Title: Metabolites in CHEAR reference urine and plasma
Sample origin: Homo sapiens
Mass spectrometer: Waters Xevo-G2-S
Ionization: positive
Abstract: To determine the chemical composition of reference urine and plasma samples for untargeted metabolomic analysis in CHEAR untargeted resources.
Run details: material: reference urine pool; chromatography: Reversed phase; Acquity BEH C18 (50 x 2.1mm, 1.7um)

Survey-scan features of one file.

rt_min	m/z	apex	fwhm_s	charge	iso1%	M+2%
7.34	240.069	8.0e2	11	-	-	-
7.34	281.098	6.0e2	13	-	-	-
7.34	502.378	4.6e2	6	-	-	-
7.34	172.976	4.3e2	9	-	-	-
7.34	225.914	4.3e2	5	-	-	-
7.34	295.109	3.7e2	8	-	-	-
7.34	408.350	3.6e2	16	-	-	-
7.35	296.036	1.3e3	12	-	-	-
7.35	501.091	1.0e3	10	-	-	-
7.35	172.114	1.0e3	9	-	-	-
7.35	508.227	7.4e2	4	-	-	-
7.35	234.060	4.7e2	11	-	-	-
7.37	685.187	1.5e3	4	-	-	-
7.37	633.121	1.4e3	4	-	-	-
7.37	335.129	1.4e3	6	-	-	-
7.37	507.212	1.2e3	5	-	-	-
7.37	253.066	9.3e2	17	-	-	-
7.37	266.939	9.0e2	9	-	-	-
7.39	170.070	1.1e3	12	-	-	-
7.39	403.234	6.3e2	4	-	-	-
7.40	252.089	1.3e3	8	-	-	-
7.40	501.110	1.3e3	8	-	-	-
7.40	211.124	6.4e2	20	-	-	-
7.40	99.515	4.8e2	5	-	-	-
7.42	184.975	1.2e3	24	-	-	-
7.42	108.069	1.1e3	25	-	-	-
7.42	274.023	9.5e2	7	-	-	-
7.42	174.962	9.4e2	9	-	-	-
7.42	132.538	6.7e2	8	-	-	-
7.42	398.316	4.5e2	8	-	-	-
7.42	130.161	4.3e2	7	-	-	-
7.44	178.114	1.0e3	11	-	-	-
7.44	440.109	9.1e2	7	-	-	-
7.44	253.078	6.8e2	11	-	-	-
7.44	290.013	6.1e2	24	-	-	-
7.44	140.986	5.0e2	8	-	-	-
7.44	382.318	4.4e2	7	-	-	-
7.46	102.535	1.4e3	8	-	-	-
7.46	452.381	1.4e3	13	-	-	-
7.46	517.367	1.4e3	5	-	-	-
7.46	284.914	6.9e2	13	-	-	-
7.46	556.445	6.3e2	6	-	-	-
7.46	262.181	5.7e2	18	-	-	-
7.46	274.270	3.6e2	9	-	-	-
7.48	341.255	1.4e3	7	-	-	-
7.48	131.540	1.3e3	4	-	-	-
7.48	297.241	9.2e2	10	-	-	-
7.48	282.946	7.7e2	9	-	-	-
7.48	187.034	6.2e2	11	-	-	-
7.48	195.121	4.0e2	9	-	-	-
7.49	428.333	1.2e3	10	-	-	-
7.49	334.327	9.3e2	7	-	-	-
7.49	473.363	8.4e2	8	-	-	-
7.49	274.027	7.8e2	8	-	-	-
7.49	230.139	6.9e2	7	-	-	-
7.51	355.261	1.0e3	13	-	-	-
7.51	194.107	8.7e2	22	-	-	-
7.51	284.907	7.7e2	16	-	-	-
7.51	112.519	5.5e2	10	-	-	-
7.51	171.105	5.0e2	9	-	-	-
7.51	437.223	3.6e2	10	-	-	-
7.53	359.079	1.4e3	5	-	-	-
7.53	311.255	1.3e3	23	-	-	-
7.53	203.078	1.2e3	5	-	-	-
7.53	574.998	8.3e2	8	-	-	-
7.53	192.138	7.6e2	8	-	-	-
7.53	542.032	6.8e2	4	-	-	-
7.53	143.982	6.0e2	7	-	-	-
7.53	155.075	5.5e2	12	-	-	-
7.53	333.301	3.2e2	7	-	-	-
7.54	352.317	1.1e3	8	-	-	-
7.54	296.028	1.0e3	6	-	-	-
7.54	262.176	9.5e2	22	-	-	-
7.54	216.920	9.4e2	14	-	-	-
7.54	399.316	9.3e2	8	-	-	-
7.54	290.016	9.1e2	14	-	-	-
7.54	356.280	8.9e2	12	-	-	-
7.54	388.230	8.2e2	7	-	-	-
7.54	423.385	6.1e2	8	-	-	-
7.54	119.087	3.9e2	7	-	-	-
7.56	577.142	1.4e3	5	-	-	-
7.56	511.986	1.4e3	6	-	-	-
7.56	508.182	9.6e2	10	-	-	-
7.56	430.910	7.9e2	11	-	-	-
7.56	156.078	5.1e2	14	-	-	-
7.56	614.469	4.7e2	11	-	-	-
7.56	422.351	4.2e2	8	-	-	-
7.56	213.113	4.1e2	9	-	-	-
7.58	223.020	1.5e3	16	-	-	-
7.58	186.988	8.2e2	18	-	-	-
7.58	587.547	7.7e2	8	-	-	-
7.58	509.172	5.7e2	5	-	-	-
7.58	441.103	3.6e2	11	-	-	-
7.58	193.048	3.5e2	12	-	-	-
7.59	174.957	1.1e3	22	-	-	-
7.59	485.112	1.0e3	7	-	-	-
7.59	538.007	6.9e2	6	-	-	-
7.59	265.963	6.4e2	14	-	-	-
7.59	531.378	5.9e2	9	-	-	-
7.59	155.072	5.8e2	4	-	-	-
7.59	582.091	5.0e2	8	-	-	-
7.59	389.211	4.5e2	12	-	-	-
7.59	226.083	4.2e2	11	-	-	-
7.61	253.073	1.2e3	11	-	-	-
7.61	230.143	1.2e3	26	-	-	-
7.61	501.107	1.1e3	4	-	-	-
7.61	214.972	8.5e2	10	-	-	-
7.61	296.019	6.9e2	9	-	-	-
7.61	393.052	6.8e2	14	-	-	-
7.61	382.314	6.4e2	17	-	-	-
7.61	406.356	4.2e2	8	-	-	-
7.63	282.927	7.9e2	7	-	-	-
7.63	446.106	7.3e2	7	-	-	-
7.65	889.178	1.2e3	4	-	-	-
7.65	149.077	9.9e2	8	-	-	-
7.65	140.994	9.7e2	43	-	-	-
7.65	111.520	8.3e2	25	-	-	-
7.65	335.126	6.9e2	8	-	-	-
7.65	165.992	6.7e2	14	-	-	-
7.65	286.025	5.3e2	14	-	-	-
7.65	118.126	4.1e2	7	-	-	-
7.65	162.907	3.7e2	4	-	-	-
7.66	445.092	1.3e3	10	-	-	-
7.66	186.980	9.5e2	22	-	-	-
7.66	252.091	9.3e2	9	-	-	-
7.66	92.038	7.2e2	8	-	-	-
7.66	501.099	5.8e2	13	-	-	-
7.68	334.332	1.1e3	9	-	-	-
7.68	424.892	6.6e2	21	-	-	-
7.68	379.340	6.4e2	5	-	-	-
7.68	134.061	5.6e2	7	-	-	-
7.68	173.072	4.5e2	12	-	-	-
7.70	437.129	1.3e3	6	-	-	-
7.70	409.059	9.1e2	7	-	-	-
7.70	473.088	8.7e2	5	-	-	-
7.70	473.376	5.8e2	10	-	-	-
7.70	429.254	4.9e2	12	-	-	-
7.70	501.123	4.1e2	5	-	-	-
7.71	541.005	1.4e3	13	-	-	-
7.71	256.262	1.4e3	5	-	-	-
7.71	576.978	1.2e3	7	-	-	-
7.71	105.960	9.4e2	8	-	-	-
7.71	578.007	6.9e2	7	-	-	-
7.71	253.077	6.3e2	6	-	-	-
7.71	266.935	6.3e2	8	-	-	-
7.71	487.354	5.8e2	6	-	-	-
7.71	554.462	5.5e2	5	-	-	-
7.71	140.988	5.3e2	8	-	-	-
7.73	576.004	1.3e3	5	-	-	-
7.73	423.092	1.2e3	11	-	-	-
7.73	158.964	1.0e3	12	-	-	-
7.73	110.019	9.9e2	13	-	-	-
7.73	278.095	9.0e2	7	-	-	-
7.73	475.090	8.9e2	4	-	-	-
7.73	257.001	7.3e2	14	-	-	-
7.73	142.047	6.7e2	6	-	-	-
7.73	144.077	6.5e2	19	-	-	-
7.73	195.125	5.3e2	10	-	-	-
7.73	240.071	5.2e2	16	-	-	-
7.73	389.201	5.1e2	13	-	-	-
7.73	219.060	5.0e2	14	-	-	-
7.73	257.112	4.1e2	6	-	-	-
7.73	349.241	3.7e2	6	-	-	-
7.73	428.331	3.6e2	12	-	-	-
7.73	292.107	3.6e2	8	-	-	-
7.75	559.014	1.4e3	6	-	-	-
7.75	443.333	1.0e3	3	-	-	-
7.75	356.297	7.7e2	10	-	-	-
7.75	436.092	7.0e2	10	-	-	-
7.75	503.060	6.9e2	14	-	-	-
7.75	560.026	6.0e2	11	-	-	-
7.75	611.607	5.3e2	8	-	-	-
7.75	540.397	5.1e2	5	-	-	-
7.75	466.401	5.1e2	7	-	-	-
7.75	179.127	4.0e2	14	-	-	-
7.75	151.034	4.0e2	21	-	-	-
7.77	584.097	1.4e3	6	-	-	-
7.77	237.048	1.4e3	16	-	-	-
7.77	222.030	1.3e3	9	-	-	-
7.77	230.891	6.8e2	22	-	-	-
7.77	207.158	6.4e2	7	-	-	-
7.77	401.360	5.9e2	7	-	-	-
7.77	216.914	5.7e2	7	-	-	-
7.77	388.241	4.4e2	18	-	-	-
7.79	217.102	1.2e3	11	-	-	-
7.79	306.888	6.7e2	12	-	-	-
7.79	378.279	6.3e2	7	-	-	-
7.79	469.310	5.8e2	9	-	-	-
7.79	399.275	3.4e2	6	-	-	-
7.80	611.632	1.4e3	10	-	-	-
7.80	108.069	1.2e3	29	-	-	-
7.80	436.363	8.4e2	4	-	-	-
7.80	337.252	6.1e2	11	-	-	-
7.80	261.124	5.4e2	11	-	-	-
7.80	429.394	5.4e2	6	-	-	-
7.80	213.111	5.1e2	13	-	-	-
7.80	122.095	4.2e2	13	-	-	-
7.82	124.089	1.4e3	11	-	-	-
7.82	360.167	1.1e3	9	-	-	-
7.82	140.071	8.8e2	20	-	-	-
7.82	582.595	8.3e2	14	-	-	-
7.82	173.079	7.8e2	18	-	-	-
7.82	274.271	7.1e2	8	-	-	-
7.82	192.139	6.5e2	10	-	-	-
7.82	250.173	6.1e2	12	-	-	-
7.82	271.060	5.4e2	11	-	-	-
7.82	238.907	3.8e2	9	-	-	-
7.84	253.072	1.2e3	16	-	-	-
7.84	480.403	7.8e2	4	-	-	-
7.84	388.188	7.6e2	16	-	-	-
7.84	436.336	6.2e2	10	-	-	-
7.84	220.936	5.8e2	9	-	-	-
7.85	362.918	1.1e3	6	-	-	-
7.85	171.143	9.4e2	10	-	-	-
7.85	284.909	6.6e2	9	-	-	-
7.85	450.349	6.0e2	6	-	-	-
7.85	392.327	5.7e2	10	-	-	-
7.85	357.274	5.5e2	10	-	-	-
7.85	565.610	5.4e2	10	-	-	-
7.85	256.014	4.6e2	10	-	-	-
7.85	89.039	4.3e2	10	-	-	-
7.87	108.071	1.5e3	6	-	-	-
7.87	523.051	1.4e3	4	-	-	-
7.87	174.086	1.3e3	10	-	-	-
7.87	304.297	1.2e3	10	-	-	-
7.87	146.060	1.2e3	12	-	-	-
7.87	263.028	1.1e3	7	-	-	-
7.87	429.407	9.7e2	9	-	-	-
7.87	170.071	9.6e2	24	-	-	-
7.87	261.111	7.8e2	10	-	-	-
7.87	118.124	7.6e2	14	-	-	-
7.87	100.114	6.9e2	7	-	-	-
7.87	215.130	4.8e2	11	-	-	-
7.87	113.018	4.2e2	9	-	-	-
7.87	121.966	3.5e2	5	-	-	-
7.89	380.276	1.3e3	3	-	-	-
7.89	262.182	1.2e3	17	-	-	-
7.89	157.089	1.0e3	9	-	-	-
7.89	338.329	8.7e2	11	-	-	-
7.89	207.161	7.1e2	4	-	-	-
7.89	359.201	6.8e2	13	-	-	-
7.89	115.055	5.0e2	8	-	-	-
7.90	124.087	1.3e3	10	-	-	-
7.90	172.111	1.2e3	30	-	-	-
7.90	337.123	9.8e2	12	-	-	-
7.90	335.118	8.4e2	7	-	-	-
7.90	114.067	8.4e2	30	-	-	-
7.90	349.250	7.6e2	8	-	-	-
7.90	312.002	5.9e2	8	-	-	-
7.90	111.523	5.5e2	11	-	-	-
7.90	91.055	5.4e2	8	-	-	-
7.90	388.235	5.1e2	6	-	-	-
7.90	615.551	5.1e2	7	-	-	-
7.90	168.078	4.9e2	7	-	-	-
7.92	672.521	1.3e3	3	-	-	-
7.92	184.979	1.3e3	9	-	-	-
7.92	615.581	1.0e3	10	-	-	-
7.92	145.991	1.0e3	9	-	-	-
7.92	130.159	1.0e3	17	-	-	-
7.92	174.097	9.9e2	13	-	-	-
7.92	471.327	9.6e2	8	-	-	-
7.92	132.533	9.1e2	10	-	-	-
7.92	230.892	7.3e2	4	-	-	-
7.92	252.230	7.0e2	11	-	-	-
7.92	338.105	6.9e2	12	-	-	-
7.92	677.475	6.7e2	8	-	-	-
7.94	633.451	1.0e3	5	-	-	-
7.94	537.066	7.5e2	8	-	-	-
7.94	145.079	7.0e2	26	-	-	-
7.94	566.875	4.6e2	9	-	-	-
7.94	337.221	3.6e2	7	-	-	-
7.95	568.470	1.4e3	4	-	-	-
7.95	430.899	1.4e3	9	-	-	-
7.95	157.074	1.4e3	12	-	-	-
7.95	214.969	1.3e3	8	-	-	-
7.95	282.275	1.3e3	7	-	-	-
7.95	537.532	1.2e3	13	2	94	-
7.95	228.195	1.2e3	7	-	-	-
7.95	237.044	1.1e3	11	-	-	-
7.95	173.081	8.7e2	9	-	-	-
7.95	399.243	8.6e2	11	-	-	-
7.95	378.294	8.1e2	9	-	-	-
7.95	253.219	8.0e2	8	-	-	-
7.95	450.374	8.0e2	10	-	-	-
7.95	337.237	7.9e2	11	-	-	-
7.95	216.968	7.2e2	6	-	-	-
7.95	639.639	7.2e2	8	-	-	-
7.95	154.062	7.0e2	7	-	-	-
7.95	339.265	6.3e2	13	-	-	-
7.95	102.093	5.8e2	13	-	-	-
7.95	121.969	5.5e2	7	-	-	-
7.95	638.611	5.0e2	8	-	-	-
7.97	310.309	1.5e3	21	-	-	-
7.97	362.930	1.3e3	11	-	-	-
7.97	158.963	1.1e3	10	-	-	-
7.97	429.400	8.9e2	6	-	-	-
7.97	102.129	8.6e2	13	-	-	-
7.97	215.125	7.9e2	7	-	-	-
7.97	378.326	7.7e2	12	-	-	-
7.97	616.584	6.5e2	9	-	-	-
7.97	364.341	5.9e2	6	-	-	-
7.97	338.347	5.7e2	7	-	-	-
7.97	117.056	5.6e2	11	-	-	-
7.97	406.308	5.2e2	10	-	-	-
7.97	498.907	4.8e2	7	-	-	-
7.99	406.328	1.4e3	14	-	-	-
7.99	537.022	1.4e3	7	-	-	-
7.99	430.912	1.2e3	14	-	-	-
7.99	250.176	1.0e3	10	-	-	-
7.99	524.456	9.8e2	8	-	-	-
7.99	594.596	9.7e2	7	-	-	-
7.99	436.367	9.6e2	7	-	-	-
7.99	501.353	9.4e2	9	-	-	-
7.99	588.584	8.9e2	10	-	-	-
7.99	541.037	8.8e2	5	-	-	-
7.99	92.037	8.8e2	19	-	-	-
7.99	406.351	8.8e2	6	-	-	-
7.99	239.087	8.3e2	7	-	-	-
7.99	265.032	8.2e2	9	-	-	-
7.99	389.214	7.8e2	9	-	-	-
7.99	639.660	7.7e2	6	-	-	-
7.99	539.009	6.8e2	8	-	-	-
8.01	567.562	1.3e3	10	-	-	-
8.01	638.668	1.0e3	8	-	-	-
8.01	172.118	9.3e2	10	-	-	-
8.01	494.403	7.9e2	7	-	-	-
8.01	582.242	4.2e2	4	-	-	-
8.08	556.273	4.0e2	4	-	-	-
8.39	556.259	3.0e2	7	-	-	-
8.39	270.034	1.6e2	8	-	-	-
8.39	556.273	1.5e2	11	-	-	-
8.45	556.247	3.6e1	9	-	-	-
8.70	556.255	1.8e2	10	-	-	-
8.70	556.306	1.8e2	5	-	-	-
9.01	556.273	2.3e2	5	-	-	-
9.01	557.273	1.9e2	7	-	-	-
9.62	556.268	4.7e2	9	-	-	-
9.74	556.281	5.2e1	9	-	-	-
9.74	557.275	4.9e1	8	-	-	-
